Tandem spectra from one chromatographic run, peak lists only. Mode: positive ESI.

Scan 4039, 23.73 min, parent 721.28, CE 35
345.01=30
431.91=49
551.13=44
559.48=80
582.28=42
590.45=36
647.31=100
656.92=45
677.44=86
691.46=53
693.23=72
698.12=32
698.85=38
707.27=97

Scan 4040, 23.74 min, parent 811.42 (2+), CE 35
665.79=17
666.47=20
680.08=90
680.98=18
722.62=23
736.20=65
736.98=100
788.17=21
793.62=12
1065.36=11
1164.49=29
1165.49=26
1221.46=14
1222.51=11

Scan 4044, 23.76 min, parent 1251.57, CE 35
1003.39=84
1071.53=48
1089.51=100

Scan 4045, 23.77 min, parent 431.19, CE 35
233.28=13
275.13=17
280.41=15
292.21=18
314.32=15
327.77=17
332.48=11
380.79=42
394.30=40
399.15=17
402.18=13
412.90=100
413.54=27
416.12=21

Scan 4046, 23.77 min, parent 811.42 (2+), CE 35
666.08=33
680.10=100
681.07=20
722.62=25
736.23=65
736.84=78
737.44=24
788.17=24
793.81=15
1065.45=12
1164.49=29
1165.52=19
1221.51=14
1222.49=12

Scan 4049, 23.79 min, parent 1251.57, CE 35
872.49=100
1089.25=54

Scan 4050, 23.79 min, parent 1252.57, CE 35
904.54=100

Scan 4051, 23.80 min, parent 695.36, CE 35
315.38=8
411.13=9
466.16=8
525.42=29
538.30=21
627.19=10
645.08=50
659.38=57
662.56=26
663.23=14
667.42=9
674.93=12
676.95=100
680.56=10

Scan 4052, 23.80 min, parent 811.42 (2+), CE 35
665.78=15
666.53=15
680.05=69
680.94=11
722.31=10
723.02=14
736.57=100
737.42=16
788.45=12
1065.42=11
1164.49=21
1165.49=14
1221.44=11
1222.48=8

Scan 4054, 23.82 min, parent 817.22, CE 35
309.09=22
331.99=20
347.09=100
655.17=6
671.80=4
672.90=6
681.09=5
686.91=11
721.43=4
729.64=9
736.18=4
780.27=4
782.76=5
799.88=10

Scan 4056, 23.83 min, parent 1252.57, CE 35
1204.19=100

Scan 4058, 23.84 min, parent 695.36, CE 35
373.03=19
411.35=30
506.20=28
510.14=28
538.10=100
631.36=14
635.47=14
645.10=50
659.13=47
663.11=44
667.13=15
667.73=89
676.99=95
680.14=37

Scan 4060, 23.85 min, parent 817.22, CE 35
309.15=17
316.04=8
331.99=18
347.07=100
389.10=5
445.24=5
472.90=6
491.29=6
655.34=9
672.80=8
686.77=17
743.53=10
762.45=7
799.91=9

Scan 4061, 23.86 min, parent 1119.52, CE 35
682.36=100

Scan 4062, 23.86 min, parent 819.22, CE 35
666.66=17
679.68=37
680.44=99
688.05=44
722.71=24
727.97=10
736.51=85
737.22=37
744.47=11
777.65=51
778.55=34
786.65=100
787.44=28
801.27=37

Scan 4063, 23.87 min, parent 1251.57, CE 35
829.24=46
1101.72=100
1207.23=28

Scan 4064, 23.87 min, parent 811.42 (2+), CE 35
666.13=19
680.05=64
680.99=11
722.66=15
736.56=100
737.41=15
787.82=8
788.45=10
793.17=10
1065.37=9
1164.43=18
1165.51=15
1221.48=8
1222.48=9

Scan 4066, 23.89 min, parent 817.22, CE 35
309.21=48
331.97=23
347.06=100
377.36=9
509.03=12
655.36=6
677.95=9
686.71=19
687.65=15
721.49=7
734.25=8
743.37=37
794.85=18
798.73=8

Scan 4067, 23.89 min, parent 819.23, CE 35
472.36=9
665.73=10
666.60=22
674.34=29
680.21=40
681.09=10
688.42=18
722.21=8
736.71=64
744.13=19
744.84=10
778.16=70
786.91=100
801.43=12

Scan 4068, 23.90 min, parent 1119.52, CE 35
668.51=11
671.06=21
879.14=35
1008.31=100

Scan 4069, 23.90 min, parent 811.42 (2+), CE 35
666.10=39
680.07=100
680.96=20
722.35=19
723.19=17
736.29=76
737.00=94
788.11=25
793.24=13
1065.44=10
1066.44=10
1164.47=29
1165.48=24
1221.49=15

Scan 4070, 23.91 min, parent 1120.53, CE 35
578.11=32
665.22=21
680.01=55
803.39=11
810.49=32
877.11=15
879.51=18
986.59=29
1017.83=11
1093.56=100

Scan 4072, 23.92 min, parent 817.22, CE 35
291.39=5
309.04=52
332.03=27
347.15=100
389.11=12
509.45=7
686.46=6
697.72=9
700.87=8
729.40=6
736.52=13
743.26=35
771.50=6
799.28=7

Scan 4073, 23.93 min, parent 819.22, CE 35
665.82=27
679.96=100
688.01=28
722.77=32
736.23=62
736.89=38
744.28=39
745.05=19
778.08=81
786.37=69
787.02=70
796.22=14
800.93=25
801.82=23

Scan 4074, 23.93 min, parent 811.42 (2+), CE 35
665.74=12
666.37=11
680.05=69
680.96=11
722.29=9
723.01=14
736.53=100
737.46=14
788.11=14
793.06=7
1065.41=10
1164.43=22
1165.46=14
1221.49=11

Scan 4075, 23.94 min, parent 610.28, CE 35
195.08=19
236.20=10
365.22=15
366.24=4
368.21=12
397.18=94
398.27=26
436.12=13
448.20=100
449.15=23
577.17=21
578.30=9
592.24=4

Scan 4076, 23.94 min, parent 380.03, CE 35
310.01=4
311.13=20
311.99=100

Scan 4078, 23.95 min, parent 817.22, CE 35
309.11=23
346.58=14
347.25=100
359.02=6
491.17=9
508.97=10
583.27=7
604.16=7
686.87=20
729.60=31
743.55=21
785.35=17
794.96=25
801.55=11

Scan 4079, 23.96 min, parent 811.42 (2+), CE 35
666.04=22
679.78=44
680.52=42
722.65=18
736.54=100
737.44=15
788.07=16
793.60=7
1065.37=9
1066.42=7
1164.46=22
1165.50=14
1221.53=9
1222.55=8

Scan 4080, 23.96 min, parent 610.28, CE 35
174.23=3
195.11=18
236.25=10
365.24=14
366.22=5
368.21=9
397.22=100
398.20=25
436.14=15
448.17=99
449.19=23
577.25=22
578.29=8

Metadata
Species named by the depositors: Spinacia oleracea
Acquired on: LTQ-FT (Thermo Fisher Scientific)
This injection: cultivar: Kanaji; treatment: normal film; organism: Spinacia oleracea; tissue: leaf
